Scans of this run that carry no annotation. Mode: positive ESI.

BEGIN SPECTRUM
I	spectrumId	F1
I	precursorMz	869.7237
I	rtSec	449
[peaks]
[184.074, 175]
[811.588, 46]
[811.667, 1000]
[869.720, 148]
END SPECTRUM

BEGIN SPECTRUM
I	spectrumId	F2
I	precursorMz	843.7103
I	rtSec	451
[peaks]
[184.074, 199]
[785.583, 77]
[785.651, 1000]
[843.703, 174]
END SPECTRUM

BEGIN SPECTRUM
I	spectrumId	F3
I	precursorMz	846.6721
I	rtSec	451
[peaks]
[184.075, 105]
[788.615, 1000]
[846.665, 160]
END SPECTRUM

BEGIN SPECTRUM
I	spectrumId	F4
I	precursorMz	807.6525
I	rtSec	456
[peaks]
[184.073, 136]
[504.343, 39]
[506.359, 32]
[624.568, 492]
[666.598, 30]
[748.492, 45]
[748.557, 1000]
[805.040, 35]
END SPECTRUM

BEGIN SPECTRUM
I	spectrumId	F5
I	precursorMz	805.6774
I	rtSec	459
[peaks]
[184.075, 220]
[746.505, 31]
[746.589, 24]
[746.614, 25]
[747.605, 215]
[747.651, 24]
[762.583, 24]
[788.597, 41]
[788.629, 41]
[789.625, 29]
[799.646, 18]
[799.677, 33]
[800.676, 17]
[805.672, 1000]
END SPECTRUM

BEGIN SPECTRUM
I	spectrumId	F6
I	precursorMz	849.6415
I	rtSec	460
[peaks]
[184.073, 680]
[185.077, 92]
[790.554, 32]
[790.621, 176]
[791.625, 1000]
END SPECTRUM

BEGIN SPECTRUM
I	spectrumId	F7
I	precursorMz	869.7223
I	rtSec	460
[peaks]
[184.074, 127]
[810.602, 31]
[811.665, 1000]
END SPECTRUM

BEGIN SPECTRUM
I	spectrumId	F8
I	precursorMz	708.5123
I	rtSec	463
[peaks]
[439.202, 22]
[495.267, 169]
[551.329, 217]
[607.391, 285]
[663.453, 642]
[708.512, 1000]
END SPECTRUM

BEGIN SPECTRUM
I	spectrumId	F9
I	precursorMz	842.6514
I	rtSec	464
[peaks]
[184.074, 161]
[784.583, 987]
[842.646, 1000]
END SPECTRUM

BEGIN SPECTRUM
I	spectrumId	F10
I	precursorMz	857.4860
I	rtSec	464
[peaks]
[116.969, 30]
[184.074, 118]
[195.036, 576]
[798.632, 25]
[799.660, 807]
[857.482, 1000]
END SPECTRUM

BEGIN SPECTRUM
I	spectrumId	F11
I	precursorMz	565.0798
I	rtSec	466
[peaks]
[195.036, 198]
[295.000, 36]
[329.009, 109]
[371.056, 1000]
[565.083, 108]
END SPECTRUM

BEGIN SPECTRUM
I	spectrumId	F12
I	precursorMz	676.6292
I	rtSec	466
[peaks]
[59.063, 170]
[184.076, 96]
[185.074, 20]
[313.283, 26]
[600.576, 55]
[618.569, 55]
[659.542, 76]
[676.631, 1000]
END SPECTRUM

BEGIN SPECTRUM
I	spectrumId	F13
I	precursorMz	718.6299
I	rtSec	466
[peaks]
[55.059, 8]
[83.088, 42]
[100.113, 200]
[125.000, 12]
[184.075, 248]
[319.181, 26]
[577.521, 27]
[577.580, 18]
[629.263, 37]
[658.478, 74]
[718.623, 1000]
END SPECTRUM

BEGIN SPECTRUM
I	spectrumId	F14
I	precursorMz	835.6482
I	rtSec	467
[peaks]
[184.072, 35]
[217.018, 72]
[641.512, 484]
[652.541, 36]
[652.597, 65]
[776.540, 61]
[776.590, 184]
[777.622, 28]
[814.651, 16]
[835.658, 1000]
END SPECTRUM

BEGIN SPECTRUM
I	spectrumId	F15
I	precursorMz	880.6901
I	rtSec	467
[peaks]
[184.074, 82]
[686.438, 103]
[795.650, 35]
[822.638, 1000]
[880.686, 266]
END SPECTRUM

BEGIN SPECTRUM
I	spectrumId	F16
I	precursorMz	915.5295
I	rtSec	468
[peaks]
[59.062, 42]
[195.035, 93]
[253.090, 289]
[721.504, 1000]
[857.477, 59]
END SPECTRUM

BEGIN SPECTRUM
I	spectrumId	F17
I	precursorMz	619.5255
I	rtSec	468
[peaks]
[135.120, 17]
[313.281, 26]
[337.270, 19]
[339.292, 49]
[351.292, 16]
[527.476, 132]
[545.492, 33]
[601.518, 412]
[619.530, 1000]
END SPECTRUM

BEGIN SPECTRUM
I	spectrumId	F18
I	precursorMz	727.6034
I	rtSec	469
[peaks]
[59.063, 126]
[642.518, 68]
[686.413, 18]
[686.436, 273]
[686.474, 62]
[727.603, 1000]
END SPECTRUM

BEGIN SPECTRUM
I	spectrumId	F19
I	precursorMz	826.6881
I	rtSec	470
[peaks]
[184.073, 1000]
[185.076, 126]
[264.271, 69]
[616.609, 49]
[628.605, 149]
[646.611, 160]
[767.508, 44]
[767.559, 45]
[768.591, 154]
[768.619, 42]
[783.537, 36]
[808.668, 445]
END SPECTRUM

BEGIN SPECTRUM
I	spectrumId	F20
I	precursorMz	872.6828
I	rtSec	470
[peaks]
[184.074, 168]
[813.684, 53]
[814.675, 1000]
[872.672, 314]
END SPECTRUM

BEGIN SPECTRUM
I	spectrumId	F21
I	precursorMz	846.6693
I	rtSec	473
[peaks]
[184.074, 151]
[787.668, 36]
[788.634, 1000]
[846.662, 255]
END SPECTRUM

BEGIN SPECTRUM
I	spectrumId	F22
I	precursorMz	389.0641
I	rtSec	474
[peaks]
[116.969, 252]
[134.979, 36]
[195.037, 1000]
[371.055, 196]
[389.065, 68]
END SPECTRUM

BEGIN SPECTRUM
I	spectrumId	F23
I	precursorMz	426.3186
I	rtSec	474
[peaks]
[86.099, 9]
[118.922, 9]
[136.930, 12]
[162.947, 101]
[180.958, 16]
[184.074, 11]
[222.021, 36]
[240.033, 15]
[264.269, 110]
[307.205, 16]
[404.317, 17]
[411.316, 8]
[417.315, 151]
[426.320, 1000]
END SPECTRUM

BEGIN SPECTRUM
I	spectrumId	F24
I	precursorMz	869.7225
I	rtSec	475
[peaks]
[184.073, 125]
[750.574, 53]
[793.670, 58]
[809.650, 454]
[810.595, 33]
[811.607, 1000]
[869.732, 547]
END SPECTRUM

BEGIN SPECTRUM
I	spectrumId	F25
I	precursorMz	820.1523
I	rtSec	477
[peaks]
[184.076, 41]
[586.587, 56]
[604.610, 29]
[626.584, 49]
[630.616, 30]
[750.572, 29]
[760.577, 49]
[761.570, 41]
[761.596, 75]
[761.629, 23]
[762.603, 107]
[790.621, 69]
[817.505, 28]
[820.152, 1000]
END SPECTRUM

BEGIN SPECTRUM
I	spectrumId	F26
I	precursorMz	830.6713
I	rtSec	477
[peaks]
[184.074, 159]
[772.619, 1000]
[830.671, 448]
END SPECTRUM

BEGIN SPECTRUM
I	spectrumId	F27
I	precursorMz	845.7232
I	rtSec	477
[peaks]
[184.074, 171]
[787.666, 1000]
[845.721, 161]
END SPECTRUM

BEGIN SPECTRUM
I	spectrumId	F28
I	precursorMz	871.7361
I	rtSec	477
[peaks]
[184.074, 172]
[813.683, 1000]
[871.739, 140]
END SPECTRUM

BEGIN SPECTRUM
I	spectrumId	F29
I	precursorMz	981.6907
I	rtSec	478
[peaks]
[184.073, 128]
[787.602, 49]
[787.667, 1000]
[981.697, 196]
END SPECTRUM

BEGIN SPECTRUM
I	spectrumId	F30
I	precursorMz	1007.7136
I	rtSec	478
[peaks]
[184.074, 117]
[813.685, 1000]
[1007.712, 238]
END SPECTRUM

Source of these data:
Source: Homo sapiens
Method: positive mode QTOF
Clinical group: bipolar disorder (type I)
Material: fasted plasma
Title: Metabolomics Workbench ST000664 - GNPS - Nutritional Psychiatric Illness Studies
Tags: Metabolomics Workbench, ST000664, MS analysis
Repository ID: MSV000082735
